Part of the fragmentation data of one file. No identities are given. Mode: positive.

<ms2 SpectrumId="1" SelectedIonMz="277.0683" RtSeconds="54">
<x>277.068</x>
<rel>100</rel>
</ms2>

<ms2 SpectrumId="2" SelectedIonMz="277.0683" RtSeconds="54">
<x>277.068 245.054 206.826 89.904 74.099</x>
<rel>100 41 44 33 61</rel>
</ms2>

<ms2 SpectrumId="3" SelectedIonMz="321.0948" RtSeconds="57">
<x>321.095 319.099</x>
<rel>100 3</rel>
</ms2>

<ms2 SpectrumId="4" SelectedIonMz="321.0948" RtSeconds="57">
<x>321.094 311.357 104.933 83.075 78.902 74.098</x>
<rel>100 9 9 9 9 13</rel>
</ms2>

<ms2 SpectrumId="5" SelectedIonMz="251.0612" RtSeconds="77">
<x>251.061</x>
<rel>100</rel>
</ms2>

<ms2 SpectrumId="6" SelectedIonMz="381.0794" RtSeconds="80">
<x>381.079</x>
<rel>100</rel>
</ms2>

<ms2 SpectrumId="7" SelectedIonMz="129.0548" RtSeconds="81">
<x>129.055</x>
<rel>100</rel>
</ms2>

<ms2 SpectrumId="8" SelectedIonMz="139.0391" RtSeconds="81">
<x>139.039 135.044</x>
<rel>100 3</rel>
</ms2>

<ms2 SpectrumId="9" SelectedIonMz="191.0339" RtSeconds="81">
<x>191.034</x>
<rel>100</rel>
</ms2>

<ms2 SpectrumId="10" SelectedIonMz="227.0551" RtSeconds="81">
<x>227.055</x>
<rel>100</rel>
</ms2>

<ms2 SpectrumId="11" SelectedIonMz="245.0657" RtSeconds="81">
<x>245.066</x>
<rel>100</rel>
</ms2>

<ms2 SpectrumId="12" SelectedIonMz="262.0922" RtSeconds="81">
<x>262.092</x>
<rel>100</rel>
</ms2>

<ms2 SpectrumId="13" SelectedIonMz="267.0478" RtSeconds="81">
<x>267.048 263.053</x>
<rel>100 1</rel>
</ms2>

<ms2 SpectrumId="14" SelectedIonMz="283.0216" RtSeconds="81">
<x>283.022</x>
<rel>100</rel>
</ms2>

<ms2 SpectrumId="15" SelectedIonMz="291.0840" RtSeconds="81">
<x>291.084 149.155 129.055 88.097</x>
<rel>100 10 27 9</rel>
</ms2>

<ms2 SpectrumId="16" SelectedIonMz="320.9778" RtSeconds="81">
<x>320.978</x>
<rel>100</rel>
</ms2>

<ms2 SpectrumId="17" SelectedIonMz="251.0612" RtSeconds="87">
<x>251.061</x>
<rel>100</rel>
</ms2>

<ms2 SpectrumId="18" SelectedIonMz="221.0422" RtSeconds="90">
<x>221.042</x>
<rel>100</rel>
</ms2>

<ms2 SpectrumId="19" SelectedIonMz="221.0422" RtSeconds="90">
<x>221.042 139.971 109.068 77.075 66.009</x>
<rel>100 17 17 18 16</rel>
</ms2>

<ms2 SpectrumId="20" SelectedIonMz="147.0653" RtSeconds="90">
<x>147.065</x>
<rel>100</rel>
</ms2>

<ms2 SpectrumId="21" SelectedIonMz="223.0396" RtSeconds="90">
<x>223.040</x>
<rel>100</rel>
</ms2>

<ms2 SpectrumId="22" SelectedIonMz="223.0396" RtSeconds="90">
<x>184.098 164.954 160.567 158.581 137.298 102.331 96.838 73.913 66.872</x>
<rel>71 54 60 56 54 57 70 100 60</rel>
</ms2>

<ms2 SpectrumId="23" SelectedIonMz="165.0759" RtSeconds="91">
<x>165.076</x>
<rel>100</rel>
</ms2>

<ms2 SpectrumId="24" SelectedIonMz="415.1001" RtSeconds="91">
<x>415.100</x>
<rel>100</rel>
</ms2>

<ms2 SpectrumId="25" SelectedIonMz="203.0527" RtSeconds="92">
<x>203.053</x>
<rel>100</rel>
</ms2>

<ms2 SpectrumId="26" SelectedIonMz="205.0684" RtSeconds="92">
<x>205.068</x>
<rel>100</rel>
</ms2>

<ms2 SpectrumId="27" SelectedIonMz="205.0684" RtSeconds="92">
<x>205.068 96.835</x>
<rel>100 2</rel>
</ms2>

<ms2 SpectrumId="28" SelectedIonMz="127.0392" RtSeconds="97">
<x>127.039</x>
<rel>100</rel>
</ms2>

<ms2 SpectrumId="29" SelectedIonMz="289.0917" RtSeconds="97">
<x>289.092</x>
<rel>100</rel>
</ms2>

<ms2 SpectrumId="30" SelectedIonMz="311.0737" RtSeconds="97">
<x>311.074</x>
<rel>100</rel>
</ms2>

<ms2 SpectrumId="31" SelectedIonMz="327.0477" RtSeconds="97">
<x>327.048</x>
<rel>100</rel>
</ms2>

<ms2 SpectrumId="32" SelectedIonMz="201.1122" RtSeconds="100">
<x>201.112 200.113</x>
<rel>100 10</rel>
</ms2>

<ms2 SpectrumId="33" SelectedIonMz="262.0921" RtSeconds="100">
<x>262.092</x>
<rel>100</rel>
</ms2>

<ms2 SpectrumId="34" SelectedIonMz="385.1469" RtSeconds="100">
<x>385.147</x>
<rel>100</rel>
</ms2>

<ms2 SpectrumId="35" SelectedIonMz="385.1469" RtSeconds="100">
<x>385.147 121.217 120.415 107.221 96.835 86.788 73.711 73.707 50.863</x>
<rel>100 1 1 1 3 1 2 2 1</rel>
</ms2>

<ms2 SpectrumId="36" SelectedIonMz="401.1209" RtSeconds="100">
<x>401.121</x>
<rel>100</rel>
</ms2>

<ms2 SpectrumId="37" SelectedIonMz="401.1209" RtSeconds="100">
<x>401.121 233.217 207.930 74.106 70.909</x>
<rel>100 2 2 2 2</rel>
</ms2>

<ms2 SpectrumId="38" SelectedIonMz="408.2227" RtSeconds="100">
<x>408.223</x>
<rel>100</rel>
</ms2>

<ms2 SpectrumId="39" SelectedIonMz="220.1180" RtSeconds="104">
<x>220.118</x>
<rel>100</rel>
</ms2>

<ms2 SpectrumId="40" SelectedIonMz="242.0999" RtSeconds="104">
<x>242.100</x>
<rel>100</rel>
</ms2>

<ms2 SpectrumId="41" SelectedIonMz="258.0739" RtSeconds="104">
<x>258.074</x>
<rel>100</rel>
</ms2>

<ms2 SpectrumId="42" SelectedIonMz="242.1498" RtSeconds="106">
<x>242.150 241.155</x>
<rel>100 3</rel>
</ms2>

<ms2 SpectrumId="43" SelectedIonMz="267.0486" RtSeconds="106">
<x>267.048</x>
<rel>100</rel>
</ms2>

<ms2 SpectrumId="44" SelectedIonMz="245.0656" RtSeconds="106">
<x>245.066</x>
<rel>100</rel>
</ms2>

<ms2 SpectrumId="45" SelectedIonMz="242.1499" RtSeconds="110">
<x>242.150</x>
<rel>100</rel>
</ms2>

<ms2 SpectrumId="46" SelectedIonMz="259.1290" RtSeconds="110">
<x>259.129</x>
<rel>100</rel>
</ms2>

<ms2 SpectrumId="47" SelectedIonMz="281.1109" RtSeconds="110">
<x>281.111 280.105</x>
<rel>100 2</rel>
</ms2>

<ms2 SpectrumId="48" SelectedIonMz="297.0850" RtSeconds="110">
<x>297.085</x>
<rel>100</rel>
</ms2>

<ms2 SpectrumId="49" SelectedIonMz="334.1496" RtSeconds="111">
<x>334.150</x>
<rel>100</rel>
</ms2>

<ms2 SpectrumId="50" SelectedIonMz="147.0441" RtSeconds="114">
<x>147.044 145.050</x>
<rel>100 12</rel>
</ms2>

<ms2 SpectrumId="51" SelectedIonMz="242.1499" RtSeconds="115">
<x>242.150</x>
<rel>100</rel>
</ms2>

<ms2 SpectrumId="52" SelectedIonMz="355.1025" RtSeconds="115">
<x>355.103</x>
<rel>100</rel>
</ms2>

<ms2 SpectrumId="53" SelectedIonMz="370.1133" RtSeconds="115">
<x>370.113</x>
<rel>100</rel>
</ms2>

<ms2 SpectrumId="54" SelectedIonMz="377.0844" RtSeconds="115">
<x>377.085</x>
<rel>100</rel>
</ms2>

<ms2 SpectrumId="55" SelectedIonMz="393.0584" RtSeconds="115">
<x>393.059</x>
<rel>100</rel>
</ms2>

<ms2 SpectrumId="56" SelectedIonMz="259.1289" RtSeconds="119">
<x>259.129</x>
<rel>100</rel>
</ms2>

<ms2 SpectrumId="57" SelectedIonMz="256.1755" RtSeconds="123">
<x>256.175</x>
<rel>100</rel>
</ms2>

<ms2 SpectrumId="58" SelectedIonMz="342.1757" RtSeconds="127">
<x>342.176 338.181</x>
<rel>100 1</rel>
</ms2>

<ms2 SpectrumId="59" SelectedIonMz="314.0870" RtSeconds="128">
<x>314.087</x>
<rel>100</rel>
</ms2>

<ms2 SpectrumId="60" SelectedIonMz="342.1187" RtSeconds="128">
<x>342.119</x>
<rel>100</rel>
</ms2>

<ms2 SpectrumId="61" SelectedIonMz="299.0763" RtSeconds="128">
<x>299.076</x>
<rel>100</rel>
</ms2>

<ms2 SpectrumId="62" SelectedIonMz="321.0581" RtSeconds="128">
<x>321.058</x>
<rel>100</rel>
</ms2>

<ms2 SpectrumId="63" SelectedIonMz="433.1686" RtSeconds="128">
<x>433.168</x>
<rel>100</rel>
</ms2>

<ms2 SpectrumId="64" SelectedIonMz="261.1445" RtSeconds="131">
<x>261.145</x>
<rel>100</rel>
</ms2>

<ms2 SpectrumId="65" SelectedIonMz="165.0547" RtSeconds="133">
<x>165.055</x>
<rel>100</rel>
</ms2>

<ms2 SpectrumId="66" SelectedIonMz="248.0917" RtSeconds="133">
<x>248.092</x>
<rel>100</rel>
</ms2>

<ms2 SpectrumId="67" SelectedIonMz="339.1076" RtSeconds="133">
<x>339.107</x>
<rel>100</rel>
</ms2>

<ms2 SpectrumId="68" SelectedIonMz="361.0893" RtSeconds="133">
<x>361.089</x>
<rel>100</rel>
</ms2>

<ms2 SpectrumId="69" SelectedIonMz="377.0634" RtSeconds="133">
<x>377.063</x>
<rel>100</rel>
</ms2>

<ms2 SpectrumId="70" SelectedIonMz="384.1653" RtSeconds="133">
<x>384.165</x>
<rel>100</rel>
</ms2>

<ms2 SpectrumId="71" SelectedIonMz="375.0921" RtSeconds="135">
<x>375.092</x>
<rel>100</rel>
</ms2>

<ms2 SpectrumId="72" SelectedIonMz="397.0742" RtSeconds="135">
<x>397.074</x>
<rel>100</rel>
</ms2>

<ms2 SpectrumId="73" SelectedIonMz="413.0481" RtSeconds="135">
<x>413.048</x>
<rel>100</rel>
</ms2>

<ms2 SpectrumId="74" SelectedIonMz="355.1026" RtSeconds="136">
<x>355.103</x>
<rel>100</rel>
</ms2>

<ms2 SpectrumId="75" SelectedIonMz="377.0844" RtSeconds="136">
<x>377.084</x>
<rel>100</rel>
</ms2>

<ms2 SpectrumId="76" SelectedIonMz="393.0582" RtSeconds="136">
<x>393.058</x>
<rel>100</rel>
</ms2>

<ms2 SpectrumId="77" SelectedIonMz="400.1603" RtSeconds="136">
<x>400.160</x>
<rel>100</rel>
</ms2>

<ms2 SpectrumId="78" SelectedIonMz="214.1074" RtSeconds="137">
<x>214.107</x>
<rel>100</rel>
</ms2>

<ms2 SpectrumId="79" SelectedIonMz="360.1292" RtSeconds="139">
<x>360.129</x>
<rel>100</rel>
</ms2>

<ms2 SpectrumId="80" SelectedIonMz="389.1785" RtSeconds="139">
<x>389.178</x>
<rel>100</rel>
</ms2>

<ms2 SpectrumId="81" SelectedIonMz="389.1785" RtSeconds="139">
<x>389.178 300.861 296.300 227.125 131.108</x>
<rel>100 1 2 2 1</rel>
</ms2>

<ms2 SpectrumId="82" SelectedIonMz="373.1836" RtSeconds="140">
<x>373.183</x>
<rel>100</rel>
</ms2>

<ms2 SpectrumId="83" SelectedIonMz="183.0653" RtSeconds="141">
<x>183.065</x>
<rel>100</rel>
</ms2>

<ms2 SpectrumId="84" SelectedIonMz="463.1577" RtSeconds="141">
<x>463.158</x>
<rel>100</rel>
</ms2>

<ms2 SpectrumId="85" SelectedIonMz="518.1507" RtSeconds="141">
<x>518.151</x>
<rel>100</rel>
</ms2>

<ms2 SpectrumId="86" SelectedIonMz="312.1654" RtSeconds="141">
<x>312.165</x>
<rel>100</rel>
</ms2>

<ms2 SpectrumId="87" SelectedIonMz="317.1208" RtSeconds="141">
<x>317.121</x>
<rel>100</rel>
</ms2>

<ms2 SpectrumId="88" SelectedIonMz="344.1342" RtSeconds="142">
<x>344.134</x>
<rel>100</rel>
</ms2>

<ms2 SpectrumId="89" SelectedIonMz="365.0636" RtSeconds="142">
<x>365.064</x>
<rel>100</rel>
</ms2>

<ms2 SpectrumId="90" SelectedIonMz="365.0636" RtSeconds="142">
<x>365.062 259.890 204.187</x>
<rel>100 9 9</rel>
</ms2>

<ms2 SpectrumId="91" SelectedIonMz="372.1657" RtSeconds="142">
<x>372.165 371.168</x>
<rel>100 16</rel>
</ms2>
